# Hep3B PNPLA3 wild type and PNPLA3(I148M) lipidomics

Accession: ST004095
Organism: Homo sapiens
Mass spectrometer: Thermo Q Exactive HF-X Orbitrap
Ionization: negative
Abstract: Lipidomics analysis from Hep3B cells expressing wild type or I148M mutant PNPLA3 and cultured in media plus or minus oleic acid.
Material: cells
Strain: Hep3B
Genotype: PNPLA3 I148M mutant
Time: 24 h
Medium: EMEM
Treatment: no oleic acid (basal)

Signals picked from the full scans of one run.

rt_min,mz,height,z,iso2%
0.86,316.948,7.0e5,-,-
0.88,328.979,5.5e5,1,8
0.90,244.908,4.3e5,1,94
0.96,429.080,7.6e5,1,3
0.96,227.071,5.1e5,1,-
0.97,305.118,7.3e5,1,2
1.15,265.148,1.3e6,1,5
1.21,242.082,5.9e5,1,-
1.27,309.174,3.9e5,1,-
1.32,311.168,6.7e5,1,5
1.33,265.148,1.2e6,1,-
1.51,309.174,4.9e5,1,-
1.51,325.184,3.9e5,1,2
1.61,555.272,4.9e5,1,7
1.75,512.299,4.4e5,1,6
1.80,293.179,4.2e5,1,6
1.88,538.315,7.9e5,1,6
1.89,450.262,3.9e5,1,-
1.91,500.278,7.4e5,1,5
2.21,509.288,1.1e6,1,5
2.58,540.330,2.0e7,1,5
2.58,480.309,2.2e6,1,4
2.62,452.278,1.3e7,1,4
2.72,573.390,1.3e7,1,6
2.72,566.346,4.2e6,1,7
2.72,513.368,1.2e6,1,6
2.73,572.384,7.9e5,-,-
2.78,478.293,7.0e6,1,3
2.78,485.337,6.3e6,1,4
2.78,484.331,4.2e5,-,-
3.21,554.346,5.6e5,1,6
3.99,508.340,1.7e6,1,6
4.00,568.362,1.7e7,1,6
4.06,480.309,1.6e7,1,4
4.06,248.960,3.8e6,1,-
4.08,226.978,5.8e5,-,-
4.09,594.377,5.7e5,1,9
4.16,506.325,8.4e5,1,-
5.30,384.935,5.8e5,1,-
5.30,725.641,5.6e5,1,13
5.43,745.610,1.6e6,1,15
5.43,859.587,5.8e5,1,23
5.45,248.960,4.6e6,1,1
5.45,813.598,3.1e6,1,14
5.45,281.248,8.3e5,1,3
5.47,762.600,6.2e5,1,-
5.48,793.629,8.6e5,1,-
5.95,465.304,2.0e6,1,3
6.11,508.341,4.1e5,1,4
6.20,813.598,1.2e6,1,14
6.28,793.629,4.0e5,1,15
6.48,231.931,1.4e6,-,-
6.76,492.346,8.0e5,1,-
7.12,384.935,5.5e5,1,-
7.13,762.600,5.6e5,1,15
7.15,813.598,3.0e6,1,15
7.15,745.610,1.2e6,1,14
7.15,793.629,8.6e5,1,16
7.15,859.588,7.4e5,1,22
7.50,865.503,5.1e6,1,17
7.61,791.487,1.4e6,1,16
7.61,562.388,7.6e5,1,6
7.75,536.372,6.6e5,1,7
7.92,817.503,4.9e5,1,-
8.08,776.499,4.2e5,1,24
8.30,867.518,5.0e5,1,19
8.40,855.503,8.2e5,1,19
8.42,381.337,6.7e5,1,3
8.54,796.514,1.6e6,1,14
8.61,446.376,6.7e5,1,6
8.63,708.460,6.1e5,1,10
8.69,823.532,1.3e6,-,-
8.74,226.978,7.5e5,-,-
8.77,793.503,3.4e6,1,16
8.77,822.529,2.7e6,-,-
8.78,248.960,5.1e6,-,-
8.80,734.476,5.6e6,1,12
8.80,1167.700,4.8e5,1,30
8.81,769.571,1.5e6,-,-
8.83,855.503,2.4e6,1,15
8.86,701.584,4.9e5,1,17
8.87,770.575,7.1e5,1,-
8.92,719.487,1.2e6,1,11
8.93,819.518,1.7e7,1,15
8.93,813.598,3.9e6,1,15
8.93,881.518,3.2e6,1,18
8.93,793.629,1.6e6,1,14
8.93,887.506,5.5e5,1,-
8.98,719.535,6.6e6,1,11
8.98,659.512,3.9e5,1,-
8.99,780.482,9.0e5,1,15
9.09,745.503,3.8e6,1,13
9.09,769.571,8.2e5,1,-
9.13,869.519,6.5e5,1,15
9.16,790.485,5.2e5,-,-
9.18,795.519,4.9e5,-,-
9.19,1151.705,1.1e6,1,25
9.19,662.477,5.7e5,1,-
9.21,722.498,1.7e7,1,11
9.21,685.528,9.3e5,1,12
9.21,845.534,4.6e5,1,18
9.22,745.550,1.5e7,1,12
9.22,813.538,5.6e5,1,12
9.25,734.476,4.8e6,1,12
9.28,848.545,2.5e6,1,18
9.31,778.514,1.0e6,1,15
9.33,821.534,5.3e5,-,-
9.33,810.531,4.3e5,1,17
9.37,748.514,2.2e7,1,12
9.37,816.501,6.5e5,1,16
9.39,688.490,6.4e5,1,13
9.42,760.492,1.2e7,1,14
9.42,881.518,6.8e6,1,18
9.45,836.546,4.3e5,1,-
9.46,797.534,4.7e5,-,-
9.49,798.529,4.7e6,1,14
9.49,907.534,3.6e6,1,17
9.49,660.461,1.7e6,1,-
9.55,775.532,7.7e6,-,-
9.55,842.516,5.6e5,1,17
9.60,806.498,7.9e6,1,22
9.61,710.477,3.3e6,1,11
9.61,564.403,1.4e6,1,6
9.66,771.518,1.4e6,1,20
9.67,824.545,6.6e6,1,16
9.67,686.477,5.4e6,1,-
9.68,774.529,1.7e7,-,-
9.68,833.518,5.8e6,1,12
9.68,776.536,2.1e6,1,-
9.70,832.514,4.4e6,-,-
9.74,759.519,9.9e5,-,-
9.76,857.519,3.7e7,1,15
9.76,925.506,9.4e5,1,14
9.76,1084.663,4.9e5,1,-
9.76,786.505,4.9e5,1,18
9.79,736.492,1.7e7,1,11
9.79,1271.747,1.3e6,1,31
9.79,693.472,4.2e5,1,-
9.80,804.480,4.0e5,1,-
9.82,733.550,7.1e6,1,12
9.82,725.642,9.5e5,-,-
9.82,673.528,4.5e5,1,-
9.82,760.524,4.3e5,-,-
9.83,883.534,5.1e7,1,16
9.83,231.931,5.1e5,-,-
9.83,1768.073,4.1e5,1,48
9.85,821.534,1.0e6,1,-
9.86,951.521,1.4e6,1,17
9.91,762.506,1.3e6,1,-
9.92,800.545,6.2e6,1,14
9.92,909.550,1.2e6,1,18
9.97,732.483,7.3e6,1,10
9.97,782.498,7.2e6,1,13
9.97,719.487,2.2e6,1,-
9.98,248.960,2.9e6,1,-
10.01,859.534,1.5e6,1,19
10.03,712.493,5.1e6,1,12
10.03,745.503,1.4e6,1,-
10.04,736.518,3.4e6,1,12
10.07,808.514,4.2e6,1,16
10.12,824.545,3.9e7,1,15
10.12,892.532,1.2e6,1,18
10.12,835.531,4.1e5,-,-
10.16,758.498,3.0e6,1,12
10.18,1068.669,4.5e6,1,22
10.19,762.532,5.5e6,1,18
10.21,850.560,1.1e7,1,16
10.21,721.503,1.1e6,-,-
10.28,736.492,3.7e7,1,12
10.28,804.480,9.3e5,1,-
10.28,823.549,4.0e5,-,-
10.30,828.563,1.8e6,1,10
10.30,821.534,8.8e5,1,-
10.30,784.513,7.8e5,1,15
10.30,847.549,5.6e5,1,27
10.34,747.519,8.2e6,-,-
10.34,812.545,9.1e5,1,-
10.34,674.477,4.4e5,-,-
10.35,788.546,3.3e6,1,-
10.35,771.518,4.1e5,1,-
10.37,762.507,4.3e7,1,12
10.37,859.534,5.1e6,1,15
10.38,830.494,1.1e6,1,-
10.38,719.586,5.2e5,-,-
10.40,729.615,8.0e6,1,15
10.40,746.610,1.7e6,-,-
10.41,554.479,1.7e6,1,6
10.41,726.644,5.3e5,-,-
10.44,883.534,7.0e6,1,-
10.44,622.466,1.9e6,1,9
10.44,820.514,7.7e5,1,-
10.44,747.611,6.9e5,1,-
10.46,724.493,8.6e5,1,11
10.46,847.534,6.5e5,-,-
10.47,700.492,1.6e6,1,15
10.47,760.558,5.8e5,1,-
10.47,906.616,4.8e5,1,16
10.47,843.593,4.8e5,-,-
10.49,773.534,2.2e7,1,-
10.49,797.603,8.8e6,1,14
